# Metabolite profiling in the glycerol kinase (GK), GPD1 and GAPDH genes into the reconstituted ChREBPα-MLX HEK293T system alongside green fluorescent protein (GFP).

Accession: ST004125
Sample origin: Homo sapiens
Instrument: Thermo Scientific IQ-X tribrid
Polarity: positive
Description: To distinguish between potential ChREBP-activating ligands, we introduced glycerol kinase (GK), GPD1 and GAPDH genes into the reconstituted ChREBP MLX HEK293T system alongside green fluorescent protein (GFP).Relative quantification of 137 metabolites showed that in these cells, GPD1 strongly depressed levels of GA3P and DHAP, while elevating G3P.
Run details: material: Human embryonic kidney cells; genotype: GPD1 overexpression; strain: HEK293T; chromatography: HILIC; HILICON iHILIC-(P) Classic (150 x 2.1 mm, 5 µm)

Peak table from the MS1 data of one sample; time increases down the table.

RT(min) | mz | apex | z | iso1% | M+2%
15.83 | 128.954 | 4.7e5 | - | - | -
15.83 | 168.946 | 8.3e4 | - | - | -
15.83 | 250.892 | 7.0e4 | - | - | -
15.83 | 290.885 | 4.3e4 | - | - | -
15.83 | 84.081 | 3.4e4 | - | - | -
15.94 | 208.170 | 1.4e5 | - | - | -
15.94 | 308.092 | 5.7e4 | - | - | -
15.94 | 129.066 | 5.2e4 | - | - | -
15.97 | 268.104 | 2.0e5 | - | - | -
15.97 | 279.094 | 5.9e4 | - | - | -
16.00 | 250.082 | 6.3e4 | 1 | 8 | -
16.00 | 147.113 | 4.9e4 | - | - | -
16.00 | 162.113 | 4.2e4 | - | - | -
16.02 | 132.102 | 1.3e5 | - | - | -
16.02 | 202.180 | 9.1e4 | 1 | 14 | -
16.05 | 266.056 | 1.2e5 | - | - | -
16.11 | 128.954 | 2.1e5 | - | - | -
16.11 | 146.165 | 1.3e5 | 1 | 8 | -
16.21 | 112.087 | 6.9e4 | - | - | -
16.24 | 123.055 | 5.1e5 | 1 | 6 | -
16.35 | 172.153 | 5.9e4 | - | - | -
16.38 | 199.181 | 2.9e5 | - | - | -
16.38 | 212.165 | 1.0e5 | - | - | -
16.38 | 147.077 | 3.5e4 | - | - | -
16.40 | 128.071 | 1.4e5 | - | - | -
16.40 | 100.112 | 6.9e4 | - | - | -
16.40 | 166.086 | 6.1e4 | - | - | -
16.40 | 115.070 | 6.0e4 | - | - | -
16.48 | 90.055 | 1.4e5 | - | - | -
16.51 | 126.055 | 5.0e4 | - | - | -
16.51 | 226.144 | 4.3e4 | - | - | -
16.54 | 95.060 | 1.0e5 | - | - | -
16.54 | 200.184 | 3.4e4 | - | - | -
16.59 | 144.928 | 4.5e5 | - | - | -
16.59 | 132.077 | 2.7e5 | - | - | -
16.59 | 162.113 | 1.1e5 | - | - | -
16.59 | 184.920 | 1.1e5 | - | - | -
16.59 | 250.892 | 8.6e4 | - | - | -
16.59 | 146.926 | 3.2e4 | - | - | -
16.65 | 117.074 | 4.0e4 | - | - | -
16.70 | 171.138 | 1.4e5 | - | - | -
16.73 | 88.112 | 1.4e5 | - | - | -
16.76 | 70.065 | 3.6e4 | - | - | -
16.81 | 128.954 | 2.3e5 | - | - | -
16.81 | 168.946 | 4.5e4 | - | - | -
16.84 | 102.128 | 1.9e5 | - | - | -
16.97 | 144.928 | 4.2e5 | - | - | -
16.97 | 168.946 | 1.5e5 | - | - | -
16.97 | 162.113 | 1.2e5 | - | - | -
16.97 | 184.920 | 1.1e5 | - | - | -
16.97 | 250.892 | 7.9e4 | - | - | -
17.00 | 159.077 | 5.0e4 | - | - | -
17.03 | 146.081 | 3.3e4 | - | - | -
17.17 | 162.113 | 3.2e4 | - | - | -
17.33 | 158.154 | 7.5e4 | - | - | -
17.38 | 75.100 | 4.7e4 | - | - | -
17.46 | 102.055 | 5.5e4 | - | - | -
17.46 | 162.113 | 3.2e4 | - | - | -
17.52 | 310.202 | 5.6e4 | 1 | 20 | -
17.52 | 279.159 | 4.8e4 | - | - | -
17.52 | 152.022 | 3.9e4 | - | - | -
17.52 | 421.174 | 3.8e4 | - | - | -
17.54 | 171.149 | 6.1e5 | - | - | -
17.54 | 289.238 | 1.7e5 | - | - | -
17.54 | 213.099 | 1.1e5 | 1 | 10 | -
17.54 | 194.154 | 7.1e4 | - | - | -
17.54 | 163.133 | 4.6e4 | - | - | -
17.54 | 226.181 | 3.5e4 | - | - | -
17.65 | 136.062 | 1.9e5 | - | - | -
17.65 | 135.102 | 5.8e4 | - | - | -
17.65 | 343.145 | 4.8e4 | 2 | 28 | -
17.65 | 155.154 | 3.9e4 | - | - | -
17.68 | 86.060 | 4.5e4 | - | - | -
17.68 | 133.080 | 4.4e4 | - | - | -
17.71 | 194.118 | 9.2e4 | - | - | -
17.71 | 96.044 | 3.8e4 | - | - | -
17.73 | 74.060 | 5.9e4 | - | - | -
17.73 | 111.055 | 4.4e4 | - | - | -
17.73 | 113.071 | 3.2e4 | - | - | -
17.79 | 100.076 | 3.2e4 | - | - | -
17.90 | 239.139 | 1.3e5 | - | - | -
17.90 | 119.090 | 6.5e4 | - | - | -
17.90 | 306.264 | 4.4e4 | - | - | -
17.90 | 144.066 | 3.4e4 | - | - | -
17.92 | 104.107 | 9.3e4 | - | - | -
17.92 | 149.023 | 5.8e4 | 1 | 11 | -
17.95 | 214.091 | 6.8e4 | - | - | -
17.95 | 190.108 | 3.5e4 | - | - | -
17.98 | 371.316 | 7.5e4 | - | - | -
17.98 | 172.116 | 4.1e4 | - | - | -
17.98 | 284.197 | 3.4e4 | - | - | -
